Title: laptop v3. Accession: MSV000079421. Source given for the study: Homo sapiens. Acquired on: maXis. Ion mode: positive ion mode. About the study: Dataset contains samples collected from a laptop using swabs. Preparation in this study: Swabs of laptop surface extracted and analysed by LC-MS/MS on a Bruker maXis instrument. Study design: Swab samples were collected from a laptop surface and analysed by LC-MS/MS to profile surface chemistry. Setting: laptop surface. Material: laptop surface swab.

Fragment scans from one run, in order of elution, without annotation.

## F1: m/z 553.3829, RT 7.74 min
++++ over 70%: 553.3821
+++ 30 to 70%: 551.3908
+ up to 10%: 211.0951	267.1201	361.2693	485.3605	489.3410	537.9653	544.3903	550.3826	550.6359	551.2452	551.6403

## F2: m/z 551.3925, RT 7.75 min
++++ over 70%: 551.3915
++ 10 to 30%: 549.3753
+ up to 10%: 121.1062	140.0764	210.1018	211.0901	213.1161	267.1193	273.1629	329.1945	341.3074	457.8339	483.6649	487.3524	503.3918	531.3721	532.5232	549.2866

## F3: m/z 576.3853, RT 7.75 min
++++ over 70%: 576.3852
++ 10 to 30%: 317.1709	319.1837	573.3654	573.3895	573.4269	574.3623	574.4056
+ up to 10%: 197.0418	233.0727	255.7715	267.1267	318.1792	318.8863	319.1555	407.3346	515.3898	573.4797

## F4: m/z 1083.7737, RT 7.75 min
++++ over 70%: 1083.7734
+ up to 10%: 102.9157	153.0974	226.9544	229.1663	265.9625	273.1662	430.9143	432.9309	474.3866	551.3958	552.4055	589.4133	605.4137	619.4694	633.4436	662.4833	1081.6975

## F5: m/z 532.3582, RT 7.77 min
++++ over 70%: 532.3582
+ up to 10%: 144.1080	151.0352	181.1265	195.1000	213.0605	221.1129	251.1273	259.7265	261.1031	263.1537	277.1933	318.7937	331.1127	426.3731	451.3428	504.3420	529.3907

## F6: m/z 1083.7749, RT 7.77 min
++++ over 70%: 1083.7738
+ up to 10%: 119.0840	173.0957	197.9766	293.1720	335.1811	459.2897	469.9290	485.3260	487.3623	501.2522	547.3864	561.3422	589.4026	641.0208	1080.7355	1081.6697	1081.7162

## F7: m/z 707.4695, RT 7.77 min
++++ over 70%: 707.4666
+++ 30 to 70%: 705.4794
++ 10 to 30%: 519.3654
+ up to 10%: 201.1857	225.1078	321.1554	351.3640	377.2292	401.2276	451.2299	505.3453	506.3572	520.3664	522.4076	533.4178	704.5020	705.1899	705.5875

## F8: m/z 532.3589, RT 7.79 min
++++ over 70%: 532.3583
+ up to 10%: 96.0525	178.0915	179.1119	201.1634	251.1261	277.1406	310.0676	330.1801	357.9548	362.4343	387.3283	425.0566	433.3378	447.1750	486.8537	517.3982	530.3970

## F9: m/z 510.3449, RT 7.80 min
++++ over 70%: 510.3465
++ 10 to 30%: 467.3479	508.3813
+ up to 10%: 115.8643	133.0941	140.1400	167.1055	177.1004	186.1519	190.1339	231.1017	245.8493	296.0459	305.3032	352.9651	468.3541	507.3538	507.3948

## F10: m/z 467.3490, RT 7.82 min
++++ over 70%: 467.3510
++ 10 to 30%: 82.0359	119.0886	133.1032	151.1064	163.1504	165.0021	176.7965	184.8874	200.8254	211.1381	283.2351	310.3027	392.3265	447.3481	465.3548
+ up to 10%: 363.1278	465.2160

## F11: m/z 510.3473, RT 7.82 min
++++ over 70%: 510.3467
+++ 30 to 70%: 467.3453
++ 10 to 30%: 468.3560	507.3745
+ up to 10%: 111.9198	129.9902	137.1294	145.1150	157.0794	175.1479	193.1262	239.1676	301.1383	304.1548	325.1739	341.2632	507.3378	508.3672

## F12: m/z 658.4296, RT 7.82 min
++++ over 70%: 658.4295
+++ 30 to 70%: 292.1518
++ 10 to 30%: 219.1361	228.1391	229.1165	229.1423	246.1466	267.1576	275.1429	314.1333	374.1545	377.1876	403.2026	486.2834	487.2930	489.3320	599.4196	656.4568

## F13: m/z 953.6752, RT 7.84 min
++++ over 70%: 953.6725
+++ 30 to 70%: 489.3568
++ 10 to 30%: 233.1150	490.3526	491.3612
+ up to 10%: 158.9653	197.9779	233.0748	379.3164	477.3567	478.3559	484.3494	489.4025	736.4598	883.5903	950.5895	950.6924	951.6508

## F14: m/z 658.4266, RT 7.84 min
++++ over 70%: 658.4263
+++ 30 to 70%: 246.1442	274.1464	317.1734	347.2196	486.2802	598.4148	599.4177
++ 10 to 30%: 152.1026	219.1370	228.1372	229.1435	233.0726	307.1918	314.1345	337.1997	402.2173	434.1852

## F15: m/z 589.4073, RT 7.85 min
++++ over 70%: 589.4045
+++ 30 to 70%: 333.1657
++ 10 to 30%: 315.1529	334.1681	335.1859	587.3915	587.4257
+ up to 10%: 117.0638	177.0898	183.1042	232.0226	235.1375	261.1449	313.0648	334.2500	336.1758	339.2782	433.3384

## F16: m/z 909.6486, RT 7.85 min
++++ over 70%: 909.6466
+ up to 10%: 159.1192	234.1080	265.9755	447.3402	448.3250	489.3468	572.3777	573.0252	611.3675	613.4078	615.4151	643.4297	653.3332	665.5881	723.3842	907.5496	907.6665

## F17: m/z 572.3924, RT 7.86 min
++++ over 70%: 248.1277	572.3962
+++ 30 to 70%: 202.1235	317.1764	400.2414	460.2618	512.3619
++ 10 to 30%: 105.0675	144.0770	174.0913	175.1114	203.1054	266.1394	267.1344	319.1913	401.2477	461.2764	513.3688

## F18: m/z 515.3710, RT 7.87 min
++++ over 70%: 233.1145
+++ 30 to 70%: 261.1485	515.3727
++ 10 to 30%: 147.1227	234.1181	235.1278	262.1498
+ up to 10%: 105.0711	141.0169	151.1159	162.1459	233.0596	234.1750	313.1562	321.2303	323.3114	417.2583	513.3442

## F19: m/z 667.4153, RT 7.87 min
++++ over 70%: 599.4274
+++ 30 to 70%: 600.4270	665.4898
++ 10 to 30%: 353.2320	621.4117	664.4751
+ up to 10%: 107.8861	121.0165	171.0691	174.9950	189.0103	225.1086	301.2351	321.1733	390.3943	414.1164	622.4241	663.4721

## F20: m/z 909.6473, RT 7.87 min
++++ over 70%: 909.6467
++ 10 to 30%: 572.4089	905.6263	906.6266	907.6018	907.6588
+ up to 10%: 133.0639	433.3129	477.3500	487.2682	563.2993	611.3937	645.4134	649.4255	651.3677	677.4391	681.4456	703.4260

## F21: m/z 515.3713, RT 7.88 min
++++ over 70%: 233.1142	261.1454
+++ 30 to 70%: 262.1514	515.3648
++ 10 to 30%: 95.0458	109.0709	137.0642	163.1133	174.0942	195.1097	214.9137	218.8640	234.1210	261.1923	263.1270	305.2410	422.6830	475.3577

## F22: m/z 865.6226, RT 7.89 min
++++ over 70%: 865.6218
++ 10 to 30%: 863.5759	863.6378
+ up to 10%: 320.8639	347.2397	377.1784	387.1761	419.2353	421.2163	434.2190	562.3520	569.3344	573.3145	588.3826	744.5068	861.5885	862.5648	862.6196

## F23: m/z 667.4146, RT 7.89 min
++++ over 70%: 599.4274	665.4846
+++ 30 to 70%: 621.4138	622.4263	664.4578
++ 10 to 30%: 84.9685	111.0421	178.1421	301.1658	313.2811	353.2307	369.2843	477.3660	600.4271	601.4395	617.7420	623.4104	663.4977

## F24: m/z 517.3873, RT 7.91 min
++++ over 70%: 261.1475
+++ 30 to 70%: 517.3835
++ 10 to 30%: 233.1147	262.1523
+ up to 10%: 57.0570	106.0728	109.0591	112.0818	117.0651	119.0896	145.1060	215.7746	233.1598	234.1128	235.1310	261.8658	263.1482	319.2171

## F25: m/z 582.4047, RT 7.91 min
++++ over 70%: 582.4046
+ up to 10%: 226.9476	231.1758	233.1230	263.1577	267.1499	438.3518	477.3370	499.3589	516.3819	517.3876	517.4246	538.1507	565.4262	577.1461	579.4086	579.4277	580.4224

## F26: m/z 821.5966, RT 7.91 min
++++ over 70%: 821.5944
++ 10 to 30%: 819.5451
+ up to 10%: 123.0389	191.1445	195.1432	245.1239	295.1357	366.9003	416.1998	421.2329	463.3235	477.3543	499.2478	647.4371	757.5363	817.5615	818.5592	820.0696

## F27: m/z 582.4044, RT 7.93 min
++++ over 70%: 582.4039
+ up to 10%: 301.1461	329.1309	515.3804	517.3854	579.4172

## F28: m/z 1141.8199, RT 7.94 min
++++ over 70%: 1141.8169
+ up to 10%: 193.1262	226.9521	362.9226	425.1023	517.3809	589.4066	590.4090	630.4488	633.4469	646.4962	648.4847	650.4356	729.4291	1139.7086	1139.7612	1140.0575	1140.1112

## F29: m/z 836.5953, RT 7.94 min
++++ over 70%: 836.5961
+++ 30 to 70%: 226.9521	579.3430	647.4870	833.5216
++ 10 to 30%: 123.0860	125.0988	271.1099	353.1674	353.2292	430.9126	505.3528	513.2957	563.3995	663.4570	712.4372	833.5904	834.5756

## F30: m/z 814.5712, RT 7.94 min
++++ over 70%: 814.5688
++ 10 to 30%: 811.5483	811.5809	812.5571
+ up to 10%: 141.1660	145.1078	243.1850	270.9855	333.9598	368.2077	405.1910	413.2720	486.3177	487.4249	582.4077	613.4402	709.4417	792.8773
